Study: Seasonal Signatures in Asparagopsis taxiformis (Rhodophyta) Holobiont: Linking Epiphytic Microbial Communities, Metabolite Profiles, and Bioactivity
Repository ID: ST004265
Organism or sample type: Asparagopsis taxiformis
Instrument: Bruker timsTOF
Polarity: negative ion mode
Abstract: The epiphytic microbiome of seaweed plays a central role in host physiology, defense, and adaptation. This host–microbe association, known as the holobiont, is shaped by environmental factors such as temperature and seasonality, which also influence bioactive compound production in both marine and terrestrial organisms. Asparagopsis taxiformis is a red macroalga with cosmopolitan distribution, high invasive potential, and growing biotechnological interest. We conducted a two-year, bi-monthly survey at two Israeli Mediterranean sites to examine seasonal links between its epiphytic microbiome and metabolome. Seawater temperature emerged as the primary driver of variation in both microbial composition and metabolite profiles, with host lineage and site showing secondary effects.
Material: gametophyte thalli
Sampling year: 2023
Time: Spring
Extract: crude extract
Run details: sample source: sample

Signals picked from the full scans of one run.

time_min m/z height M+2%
14.42 641.573 2.1e3 -
14.42 512.361 1.5e3 -
14.42 701.328 1.4e3 -
14.44 533.351 3.0e3 -
14.44 534.409 3.0e3 -
14.44 489.269 1.4e3 -
14.46 307.195 2.1e3 -
14.46 678.552 1.8e3 -
14.47 312.291 2.2e3 -
14.49 213.186 2.2e3 -
14.49 617.482 2.0e3 -
14.49 174.887 1.7e3 -
14.49 116.962 1.4e3 -
14.51 700.324 3.9e3 -
14.51 519.391 3.6e3 -
14.51 701.594 3.2e3 -
14.51 409.265 3.0e3 -
14.51 172.958 2.7e3 -
14.51 467.231 2.4e3 -
14.52 449.294 1.8e3 -
14.52 587.339 1.6e3 -
14.54 100.934 2.7e3 -
14.54 188.905 1.4e3 -
14.56 511.359 3.9e3 -
14.56 444.244 3.8e3 -
14.56 679.549 2.0e3 -
14.56 702.596 1.7e3 -
14.58 677.549 3.5e3 -
14.58 299.045 1.3e3 -
14.59 453.271 1.9e3 -
14.61 465.224 1.4e3 -
14.63 239.202 3.2e3 -
14.63 156.955 1.6e3 -
14.67 465.312 1.4e3 -
14.68 136.892 2.7e3 -
14.68 221.067 1.6e3 -
14.72 443.141 1.2e3 -
14.76 200.911 1.9e3 -
14.81 248.895 1.2e3 -
14.83 395.225 1.7e3 -
